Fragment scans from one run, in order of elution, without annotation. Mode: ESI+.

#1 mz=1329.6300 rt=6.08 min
|m/e|Height|
|-----|-----|
|625.159|999|
|626.162|287|
|727.413|624|
|727.443|177|
|728.420|365|

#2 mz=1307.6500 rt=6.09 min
|m/e|Height|
|-----|-----|
|163.061|350|
|309.075|300|
|339.092|447|
|401.320|276|
|419.332|592|
|479.352|305|
|537.371|389|
|555.386|999|
|556.382|473|
|557.384|230|

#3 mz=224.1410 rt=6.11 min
|m/e|Height|
|-----|-----|
|60.080|48|
|79.055|102|
|93.070|255|
|100.112|61|
|101.951|175|
|119.048|38|
|121.066|296|
|122.069|35|
|165.055|999|
|166.060|112|

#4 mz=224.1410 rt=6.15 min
|m/e|Height|
|-----|-----|
|60.080|40|
|79.055|90|
|91.053|34|
|93.070|307|
|100.112|64|
|101.951|208|
|119.052|63|
|121.065|307|
|165.055|999|
|166.058|161|

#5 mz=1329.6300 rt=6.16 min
|m/e|Height|
|-----|-----|
|289.270|106|
|535.382|141|
|620.281|176|
|625.160|697|
|727.422|999|
|728.407|147|
|728.432|341|
|729.412|147|
|729.443|169|
|1066.650|160|

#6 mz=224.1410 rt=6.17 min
|m/e|Height|
|-----|-----|
|79.056|52|
|93.070|362|
|100.112|44|
|101.950|203|
|119.048|39|
|121.065|306|
|122.070|50|
|147.045|23|
|165.055|999|
|166.058|95|

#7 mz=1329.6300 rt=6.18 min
|m/e|Height|
|-----|-----|
|318.232|132|
|343.054|103|
|377.312|108|
|402.329|157|
|616.271|119|
|625.157|625|
|625.179|198|
|727.417|999|
|728.418|675|
|857.305|127|

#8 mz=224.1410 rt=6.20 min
|m/e|Height|
|-----|-----|
|58.064|45|
|79.054|103|
|93.070|349|
|100.113|87|
|101.950|179|
|119.050|51|
|121.065|276|
|122.068|41|
|165.055|999|
|166.060|87|

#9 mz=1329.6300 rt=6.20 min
|m/e|Height|
|-----|-----|
|625.158|999|
|626.157|196|
|727.417|939|
|728.391|67|
|728.432|360|
|729.414|135|
|730.442|74|
|903.437|72|
|1067.463|62|

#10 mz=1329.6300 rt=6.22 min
|m/e|Height|
|-----|-----|
|99.123|155|
|224.129|164|
|339.091|145|
|509.111|247|
|552.092|129|
|625.159|999|
|727.424|711|
|728.408|232|
|728.439|116|
|875.390|111|

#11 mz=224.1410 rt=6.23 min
|m/e|Height|
|-----|-----|
|79.055|70|
|93.070|260|
|100.112|45|
|101.950|179|
|119.050|54|
|121.065|257|
|141.932|33|
|143.119|37|
|165.055|999|
|166.059|103|

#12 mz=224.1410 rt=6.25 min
|m/e|Height|
|-----|-----|
|58.066|34|
|79.054|86|
|93.070|345|
|100.113|39|
|101.950|145|
|119.050|64|
|121.066|242|
|122.069|39|
|165.056|999|
|166.059|115|

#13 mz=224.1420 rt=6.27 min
|m/e|Height|
|-----|-----|
|58.063|34|
|79.054|91|
|93.070|244|
|100.114|35|
|101.951|123|
|119.050|70|
|121.065|324|
|137.964|35|
|165.055|999|
|166.057|82|

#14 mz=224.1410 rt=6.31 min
|m/e|Height|
|-----|-----|
|79.055|74|
|93.070|351|
|94.072|40|
|101.950|164|
|121.065|295|
|138.972|38|
|143.119|50|
|165.055|999|
|166.056|55|
|166.067|38|

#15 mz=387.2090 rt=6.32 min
|m/e|Height|
|-----|-----|
|105.071|155|
|175.016|136|
|231.080|48|
|275.068|75|
|331.131|999|
|332.135|141|

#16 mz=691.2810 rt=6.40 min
|m/e|Height|
|-----|-----|
|691.258|999|
|691.351|10|

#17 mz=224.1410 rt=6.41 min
|m/e|Height|
|-----|-----|
|79.054|50|
|93.070|358|
|99.970|40|
|100.112|64|
|101.950|209|
|119.051|36|
|121.065|323|
|137.966|59|
|165.055|999|
|166.059|59|

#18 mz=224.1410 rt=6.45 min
|m/e|Height|
|-----|-----|
|79.054|109|
|93.070|350|
|101.950|184|
|119.049|74|
|121.064|330|
|137.965|42|
|138.975|37|
|141.936|39|
|165.056|999|
|166.062|70|

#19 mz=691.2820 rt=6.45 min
|m/e|Height|
|-----|-----|
|109.106|113|
|184.074|189|
|207.103|303|
|229.088|145|
|283.152|999|
|315.166|123|
|315.182|175|
|345.183|271|
|554.678|117|
|691.273|321|

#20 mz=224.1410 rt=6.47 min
|m/e|Height|
|-----|-----|
|79.054|101|
|91.054|40|
|93.071|354|
|94.073|36|
|100.113|33|
|101.951|165|
|119.048|54|
|121.065|220|
|165.055|999|
|166.058|94|

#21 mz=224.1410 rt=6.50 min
|m/e|Height|
|-----|-----|
|79.054|47|
|93.070|290|
|99.973|29|
|100.113|46|
|101.950|154|
|121.065|303|
|142.976|46|
|165.055|999|
|166.057|87|
|182.963|36|

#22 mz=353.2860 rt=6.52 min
|m/e|Height|
|-----|-----|
|95.085|106|
|109.102|105|
|121.102|96|
|123.117|109|
|135.117|113|
|149.132|114|
|173.133|100|
|243.210|203|
|261.221|999|
|262.225|233|

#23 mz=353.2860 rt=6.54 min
|m/e|Height|
|-----|-----|
|81.069|109|
|109.102|120|
|123.118|94|
|135.117|123|
|149.133|109|
|159.117|103|
|163.147|98|
|243.214|200|
|261.221|999|
|262.225|214|

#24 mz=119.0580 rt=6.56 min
|m/e|Height|
|-----|-----|
|58.066|65|
|59.072|102|
|61.004|40|
|77.039|244|
|79.023|81|
|81.069|42|
|82.053|38|
|86.005|47|
|91.054|999|
|92.061|53|

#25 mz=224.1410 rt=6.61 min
|m/e|Height|
|-----|-----|
|58.066|37|
|79.055|86|
|93.070|361|
|99.969|41|
|100.114|39|
|101.950|180|
|119.049|62|
|121.065|319|
|165.055|999|
|166.059|127|

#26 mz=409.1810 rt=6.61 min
|m/e|Height|
|-----|-----|
|126.113|636|
|151.076|615|
|165.129|900|
|269.180|637|
|290.088|648|
|309.264|768|
|319.201|999|
|322.221|812|
|326.049|637|
|349.166|626|

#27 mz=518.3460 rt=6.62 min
|m/e|Height|
|-----|-----|
|86.097|22|
|104.108|581|
|105.111|30|
|184.074|999|
|185.077|51|
|258.110|34|
|335.257|29|
|500.314|248|
|501.315|75|

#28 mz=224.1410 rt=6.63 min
|m/e|Height|
|-----|-----|
|79.056|97|
|93.069|294|
|100.111|42|
|101.950|133|
|119.050|64|
|121.065|319|
|137.965|57|
|142.981|39|
|165.055|999|
|166.059|74|

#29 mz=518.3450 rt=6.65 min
|m/e|Height|
|-----|-----|
|104.107|542|
|105.111|24|
|184.073|999|
|185.078|72|
|258.110|32|
|335.258|101|
|481.076|33|
|500.310|221|
|500.335|90|
|501.312|43|

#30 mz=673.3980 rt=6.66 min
|m/e|Height|
|-----|-----|
|177.089|37|
|184.072|33|
|207.100|338|
|283.152|999|
|284.155|162|
|329.198|29|
|359.204|302|
|360.207|43|
|377.047|33|
|673.391|41|

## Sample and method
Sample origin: Camellia sinensis
Material: green tea
Title: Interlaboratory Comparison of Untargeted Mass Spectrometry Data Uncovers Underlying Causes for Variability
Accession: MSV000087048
